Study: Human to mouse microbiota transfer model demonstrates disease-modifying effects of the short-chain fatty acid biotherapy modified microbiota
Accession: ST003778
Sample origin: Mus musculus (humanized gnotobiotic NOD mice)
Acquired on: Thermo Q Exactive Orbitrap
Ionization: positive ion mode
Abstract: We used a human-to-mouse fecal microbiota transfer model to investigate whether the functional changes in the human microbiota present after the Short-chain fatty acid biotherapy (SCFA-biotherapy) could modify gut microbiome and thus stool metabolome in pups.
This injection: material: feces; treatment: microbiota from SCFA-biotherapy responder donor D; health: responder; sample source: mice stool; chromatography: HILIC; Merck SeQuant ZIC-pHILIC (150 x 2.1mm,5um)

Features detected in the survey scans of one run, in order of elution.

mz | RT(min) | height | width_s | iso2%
419.1858 | 14.42 | 1.0e6 | 13 | -
384.2133 | 14.44 | 3.5e6 | 26 | -
352.1872 | 14.44 | 2.6e6 | 17 | -
365.1826 | 14.44 | 2.5e6 | 15 | -
236.1862 | 14.44 | 2.4e6 | 25 | -
285.1576 | 14.44 | 2.3e6 | 18 | -
218.0665 | 14.44 | 1.3e6 | 21 | -
361.1726 | 14.44 | 1.3e6 | 41 | -
205.1189 | 14.44 | 1.1e6 | 19 | -
208.0724 | 14.45 | 4.1e6 | 32 | -
329.1712 | 14.45 | 3.6e6 | 17 | -
277.1228 | 14.45 | 2.3e6 | 55 | -
133.0691 | 14.45 | 1.9e6 | 15 | -
472.1587 | 14.45 | 1.3e6 | 9 | -
277.0899 | 14.45 | 1.3e6 | 19 | -
381.1885 | 14.45 | 1.2e6 | 10 | -
232.1659 | 14.45 | 1.2e6 | 13 | -
175.1081 | 14.45 | 1.1e6 | 15 | -
249.1451 | 14.47 | 3.1e6 | 15 | -
227.0751 | 14.47 | 1.4e6 | 13 | -
198.0440 | 14.47 | 1.3e6 | 21 | -
337.2128 | 14.47 | 1.1e6 | 14 | -
125.0762 | 14.48 | 4.5e6 | 15 | -
161.0924 | 14.48 | 2.7e6 | 14 | -
324.1557 | 14.48 | 1.7e6 | 17 | -
144.0658 | 14.48 | 1.6e6 | 22 | -
300.1310 | 14.48 | 1.6e6 | 21 | -
251.1120 | 14.50 | 1.2e6 | 13 | -
178.0592 | 14.51 | 2.1e6 | 15 | -
266.0964 | 14.51 | 1.5e6 | 15 | -
121.0691 | 14.51 | 1.3e6 | 19 | -
359.1567 | 14.51 | 1.2e6 | 35 | -
165.0885 | 14.53 | 2.6e6 | 17 | -
313.1153 | 14.53 | 2.1e6 | 16 | -
325.1762 | 14.53 | 1.4e6 | 26 | -
148.0727 | 14.53 | 1.0e6 | 16 | -
90.0550 | 14.54 | 3.2e6 | 5 | -
157.0742 | 14.54 | 1.4e6 | 15 | -
293.1713 | 14.54 | 1.4e6 | 19 | -
179.0555 | 14.54 | 1.1e6 | 11 | -
148.0405 | 14.54 | 1.1e6 | 9 | -
196.0822 | 14.56 | 5.1e6 | 18 | -
355.1861 | 14.56 | 2.1e6 | 10 | -
398.1933 | 14.56 | 1.4e6 | 20 | -
201.0376 | 14.56 | 1.4e6 | 22 | -
253.1193 | 14.57 | 4.2e6 | 16 | -
303.1379 | 14.57 | 1.6e6 | 20 | -
272.1125 | 14.57 | 1.3e6 | 30 | -
357.1845 | 14.57 | 1.1e6 | 19 | -
247.1410 | 14.57 | 1.0e6 | 16 | -
256.0817 | 14.59 | 2.8e6 | 64 | -
228.0983 | 14.59 | 2.4e6 | 15 | -
244.0933 | 14.59 | 1.7e6 | 17 | -
312.1562 | 14.59 | 1.0e6 | 21 | -
292.1393 | 14.60 | 2.0e6 | 15 | -
431.1662 | 14.60 | 1.6e6 | 18 | -
421.1455 | 14.60 | 1.3e6 | 18 | -
453.2083 | 14.62 | 1.4e6 | 16 | -
448.1994 | 14.62 | 1.2e6 | 13 | -
203.1032 | 14.64 | 5.0e6 | 16 | -
343.1986 | 14.64 | 3.5e6 | 12 | -
220.1184 | 14.64 | 3.4e6 | 26 | -
303.1193 | 14.64 | 1.8e6 | 19 | -
344.1986 | 14.64 | 1.4e6 | 18 | -
364.1875 | 14.64 | 1.2e6 | 33 | -
156.0661 | 14.65 | 2.3e6 | 28 | -
427.1825 | 14.65 | 2.0e6 | 20 | -
178.1079 | 14.67 | 2.0e6 | 16 | -
359.1932 | 14.67 | 1.9e6 | 11 | -
166.0867 | 14.70 | 1.1e6 | 19 | -
216.0983 | 14.71 | 1.8e6 | 30 | -
396.1883 | 14.71 | 1.7e6 | 18 | -
194.1029 | 14.71 | 1.4e6 | 19 | -
280.1034 | 14.71 | 1.1e6 | 29 | -
211.1082 | 14.73 | 1.7e6 | 21 | -
298.1765 | 14.76 | 3.1e6 | 40 | -
412.2196 | 14.76 | 1.0e6 | 9 | -
94.0621 | 14.77 | 3.8e6 | 9 | -
400.2096 | 14.77 | 1.4e6 | 24 | -
257.1134 | 14.77 | 1.3e6 | 17 | -
308.1600 | 14.77 | 1.2e6 | 17 | -
278.1238 | 14.79 | 5.4e6 | 16 | -
228.1084 | 14.79 | 1.2e6 | 15 | -
295.1658 | 14.79 | 1.1e6 | 9 | -
362.1696 | 14.80 | 1.1e6 | 11 | -
315.1540 | 14.82 | 3.3e6 | 22 | -
313.1761 | 14.82 | 1.6e6 | 19 | -
292.0853 | 14.82 | 1.4e6 | 16 | -
236.0768 | 14.82 | 1.3e6 | 27 | -
326.1712 | 14.82 | 1.1e6 | 20 | -
176.0559 | 14.83 | 3.0e6 | 24 | -
267.0981 | 14.83 | 2.6e6 | 18 | -
586.2844 | 14.83 | 2.4e6 | 16 | -
148.0414 | 14.83 | 2.2e6 | 10 | -
282.1567 | 14.83 | 1.6e6 | 16 | -
227.0344 | 14.83 | 1.4e6 | 17 | -
529.2631 | 14.83 | 1.4e6 | 20 | -
192.0248 | 14.83 | 1.3e6 | 23 | -
215.1142 | 14.83 | 1.2e6 | 16 | -
148.0510 | 14.85 | 3.0e6 | 12 | -
